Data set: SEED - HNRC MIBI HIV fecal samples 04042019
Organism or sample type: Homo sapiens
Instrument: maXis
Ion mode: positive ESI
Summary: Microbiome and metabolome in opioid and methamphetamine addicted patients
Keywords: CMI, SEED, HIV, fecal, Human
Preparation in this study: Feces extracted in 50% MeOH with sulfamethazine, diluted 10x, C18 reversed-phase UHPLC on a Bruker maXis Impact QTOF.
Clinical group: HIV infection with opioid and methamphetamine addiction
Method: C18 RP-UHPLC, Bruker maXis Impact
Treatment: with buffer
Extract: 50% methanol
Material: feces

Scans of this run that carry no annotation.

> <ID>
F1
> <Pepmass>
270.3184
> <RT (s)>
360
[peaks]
102.1282(50) 184.2082(33) 186.2230(377) 270.3183(999)
$$$$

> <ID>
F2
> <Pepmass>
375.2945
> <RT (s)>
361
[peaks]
93.0713(760) 95.0858(827) 119.0867(640) 121.1015(640) 133.1005(693)
135.1207(483) 147.1187(659) 157.1002(750) 159.1204(961) 161.1329(659)
163.1485(659) 177.1293(483) 201.1685(488) 213.1669(655) 227.1844(540)
337.2618(918) 355.2623(999) 357.2830(837)
$$$$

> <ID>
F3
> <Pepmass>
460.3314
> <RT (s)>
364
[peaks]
89.0599(640) 121.0642(761) 147.0810(453) 165.0923(448) 177.1124(161)
205.1605(999) 209.1246(165) 249.1910(711) 311.1316(274) 359.2127(180)
381.2038(143) 419.2240(332) 443.3081(218) 458.3344(201)
$$$$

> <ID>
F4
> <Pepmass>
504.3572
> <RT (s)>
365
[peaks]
85.1027(74) 89.0610(299) 121.0660(999) 133.0856(449) 134.0898(100)
147.0815(260) 163.1135(130) 165.0925(591) 177.1149(144) 205.1604(497)
206.1628(80) 233.1917(167) 249.1857(294) 250.1912(110) 277.2192(117)
311.1297(106) 315.1842(312) 403.2381(104)
$$$$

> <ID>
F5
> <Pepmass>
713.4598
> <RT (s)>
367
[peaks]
133.0887(6) 713.4604(999)
$$$$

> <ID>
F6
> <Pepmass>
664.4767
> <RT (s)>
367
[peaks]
87.0461(115) 89.0614(443) 131.0725(118) 133.0886(999) 134.0929(64)
147.0829(42) 175.1003(160) 177.1157(488) 178.1194(39) 193.1262(37)
219.1269(59) 221.1422(104) 233.1949(43) 259.2131(100) 265.1701(47)
595.2667(37) 647.4498(53) 664.4758(53)
$$$$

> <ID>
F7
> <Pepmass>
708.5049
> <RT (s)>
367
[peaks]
87.0457(101) 89.0616(419) 131.0724(124) 133.0884(999) 134.0923(66)
147.0835(55) 175.1001(176) 177.1156(517) 178.1199(54) 219.1274(69)
221.1429(121) 259.2108(67) 265.1702(45) 309.1986(66) 625.4070(126)
626.4096(48) 691.4792(81) 708.5038(113)
$$$$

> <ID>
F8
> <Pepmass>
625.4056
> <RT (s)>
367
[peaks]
393.9803(13) 413.9852(9) 455.9982(12) 476.0081(12) 477.9990(21)
540.0189(47) 541.0209(9) 558.0300(16) 622.0421(409) 623.0455(97)
625.4059(999)
$$$$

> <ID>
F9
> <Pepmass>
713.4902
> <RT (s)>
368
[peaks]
133.0937(10) 177.1227(6) 713.4897(999)
$$$$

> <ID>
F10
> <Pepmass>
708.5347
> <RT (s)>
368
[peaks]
87.0494(132) 89.0653(475) 131.0783(160) 133.0941(999) 134.0977(74)
147.0903(53) 175.1071(177) 177.1232(517) 178.1255(55) 209.1302(60)
219.1358(66) 221.1516(124) 233.2055(40) 259.2224(70) 265.1807(65)
309.2094(56) 691.5081(79) 708.5320(101)
$$$$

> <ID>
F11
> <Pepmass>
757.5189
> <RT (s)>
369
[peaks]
89.0653(7) 133.0941(22) 177.1234(11) 757.5185(999)
$$$$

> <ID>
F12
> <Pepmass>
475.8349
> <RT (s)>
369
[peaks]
87.0496(126) 89.0652(854) 102.0738(116) 124.0879(135) 133.0940(999)
147.0894(712) 173.1066(189) 177.1230(350) 191.1185(396) 233.0850(85)
235.1473(87) 259.2224(128) 261.1470(117) 305.1759(283) 349.2062(236)
393.2338(285) 437.2634(372) 451.2596(199)
$$$$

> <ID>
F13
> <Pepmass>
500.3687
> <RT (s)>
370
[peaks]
89.0675(803) 102.0763(165) 124.0913(138) 133.0975(999) 147.0932(542)
173.1109(146) 177.1277(342) 191.1236(243) 259.2289(145) 305.1846(159)
349.2139(218) 393.2437(224) 437.2746(360) 451.2708(141) 481.3042(326)
495.2998(230) 497.3308(228) 497.8329(188)
$$$$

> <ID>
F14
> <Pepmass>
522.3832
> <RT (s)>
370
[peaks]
89.0675(722) 102.0762(196) 124.0912(164) 133.0974(999) 144.0893(151)
147.0934(419) 173.1113(133) 177.1275(402) 191.1234(205) 305.1839(144)
349.2148(217) 393.2447(235) 437.2747(336) 451.2715(128) 481.3041(439)
495.3005(188) 519.3468(221) 519.8471(218)
$$$$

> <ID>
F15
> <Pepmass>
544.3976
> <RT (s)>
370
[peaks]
89.0673(679) 102.0764(190) 124.0916(163) 133.0973(999) 144.0896(226)
147.0931(268) 166.1041(161) 177.1277(455) 191.1231(158) 349.2144(189)
393.2446(259) 437.2733(287) 481.3043(416) 495.3012(156) 525.3340(435)
539.3291(236) 541.3603(226) 541.8625(190)
$$$$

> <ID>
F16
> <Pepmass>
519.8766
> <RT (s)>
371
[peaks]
87.0517(109) 89.0673(704) 102.0763(148) 124.0909(115) 133.0973(999)
144.0892(181) 147.0937(348) 166.1042(111) 177.1275(502) 191.1230(204)
221.1581(128) 259.2282(111) 305.1851(129) 349.2139(200) 393.2447(219)
437.2743(320) 481.3039(390) 495.3006(171)
$$$$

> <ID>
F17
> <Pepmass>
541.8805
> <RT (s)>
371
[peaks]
87.0501(126) 89.0656(721) 102.0742(138) 124.0885(116) 133.0944(999)
144.0865(196) 147.0905(268) 166.1008(146) 177.1239(503) 191.1194(125)
221.1538(130) 349.2073(159) 393.2375(184) 437.2647(247) 481.2950(325)
495.2898(131) 525.3243(351) 539.3182(188)
$$$$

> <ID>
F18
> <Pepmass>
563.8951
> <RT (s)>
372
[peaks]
87.0497(100) 89.0656(599) 102.0739(129) 124.0888(120) 133.0947(999)
144.0862(256) 147.0900(194) 166.1010(153) 177.1239(525) 191.1199(115)
221.1532(135) 259.2232(106) 349.2069(120) 393.2367(201) 437.2654(215)
481.2949(275) 525.3230(319) 539.3195(159)
$$$$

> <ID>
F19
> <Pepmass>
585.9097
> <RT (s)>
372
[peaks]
87.0498(102) 89.0654(605) 102.0746(147) 131.0784(109) 133.0946(999)
144.0863(297) 147.0902(170) 155.1091(102) 166.1011(225) 177.1237(498)
191.1192(108) 221.1525(171) 393.2368(143) 437.2650(193) 481.2946(250)
525.3239(307) 569.3527(322) 583.3490(129)
$$$$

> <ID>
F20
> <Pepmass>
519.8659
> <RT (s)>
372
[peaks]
87.0496(101) 89.0658(638) 124.0892(113) 133.0947(999) 144.0867(218)
147.0898(333) 166.1004(111) 177.1238(498) 191.1189(171) 221.1539(111)
259.2242(127) 305.1774(133) 349.2074(258) 393.2360(282) 437.2654(323)
451.2588(147) 481.2936(490) 495.2904(201)
$$$$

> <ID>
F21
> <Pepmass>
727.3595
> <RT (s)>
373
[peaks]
89.0636(6) 133.0909(15) 177.1190(8) 233.1983(9) 277.2268(14)
607.4050(8) 625.4174(27) 626.4199(21) 627.4236(40) 628.4265(8)
727.3596(999)
$$$$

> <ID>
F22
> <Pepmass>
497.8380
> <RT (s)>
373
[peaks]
87.0473(153) 89.0633(775) 102.0733(207) 133.0907(999) 144.0818(254)
147.0860(516) 177.1195(511) 191.1146(218) 239.1562(139) 259.2139(204)
305.1699(215) 349.1957(366) 393.2249(312) 437.2550(468) 451.2466(201)
481.2803(544) 482.2880(176) 495.2748(336)
$$$$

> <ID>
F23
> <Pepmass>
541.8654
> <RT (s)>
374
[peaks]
90.0584(877) 91.0615(31) 95.0893(32) 109.1053(35) 183.1813(138)
254.2209(21) 272.2328(999) 273.2363(164)
$$$$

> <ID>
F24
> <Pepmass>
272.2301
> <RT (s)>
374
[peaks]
67.0567(32) 71.0877(56) 81.0723(76) 83.0883(22) 85.1036(35)
90.0574(999) 91.0602(27) 95.0879(228) 109.1040(105) 123.1202(25)
$$$$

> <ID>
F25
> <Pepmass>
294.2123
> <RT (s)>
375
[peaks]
90.0574(21) 112.0403(190) 224.1467(31) 241.1549(23) 266.1568(19)
266.1857(50) 267.1877(43) 276.1989(17) 283.1574(20) 284.1978(59)
285.2034(27) 294.2130(999)
$$$$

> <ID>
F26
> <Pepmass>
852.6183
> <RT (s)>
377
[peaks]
133.0889(53) 177.1164(39) 277.2225(43) 310.1765(179) 311.1340(92)
316.1934(832) 328.1877(183) 399.2262(92) 537.4081(62) 581.3973(997)
582.4006(341) 583.4017(66) 735.5069(42) 752.5331(237) 753.5363(128)
757.4882(999) 758.4922(387) 759.4946(75)
$$$$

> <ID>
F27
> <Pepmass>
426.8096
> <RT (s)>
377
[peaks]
90.0561(401) 223.1402(207) 225.1561(86) 241.1510(178) 259.1614(101)
266.1830(915) 267.1852(181) 272.2269(95) 284.1941(935) 285.1976(166)
302.2057(443) 303.2096(49) 310.1735(999) 311.1766(225) 328.1840(822)
329.1892(168) 346.1919(68) 399.2241(73)
$$$$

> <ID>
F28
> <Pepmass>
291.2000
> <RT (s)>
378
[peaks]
81.9987(99) 97.9934(81) 109.9923(112) 112.0377(136) 128.0055(79)
142.9900(74) 217.0544(82) 223.1401(470) 225.1567(170) 241.1529(207)
243.1683(76) 254.2181(75) 259.1648(86) 261.1754(67) 264.1690(88)
266.1830(977) 267.1868(222) 284.1942(999)
$$$$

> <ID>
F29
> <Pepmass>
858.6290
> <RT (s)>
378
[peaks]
316.1909(999) 317.1942(162) 757.4823(24) 758.4862(73) 759.4888(22)
$$$$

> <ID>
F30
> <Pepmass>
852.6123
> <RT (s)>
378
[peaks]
133.0877(53) 177.1139(28) 277.2194(32) 310.1749(107) 311.1314(108)
316.1909(860) 328.1846(101) 399.2219(49) 537.4041(41) 581.3921(643)
582.3969(220) 583.3973(41) 735.5014(28) 752.5259(160) 753.5303(97)
757.4827(999) 758.4860(387) 759.4923(69)
$$$$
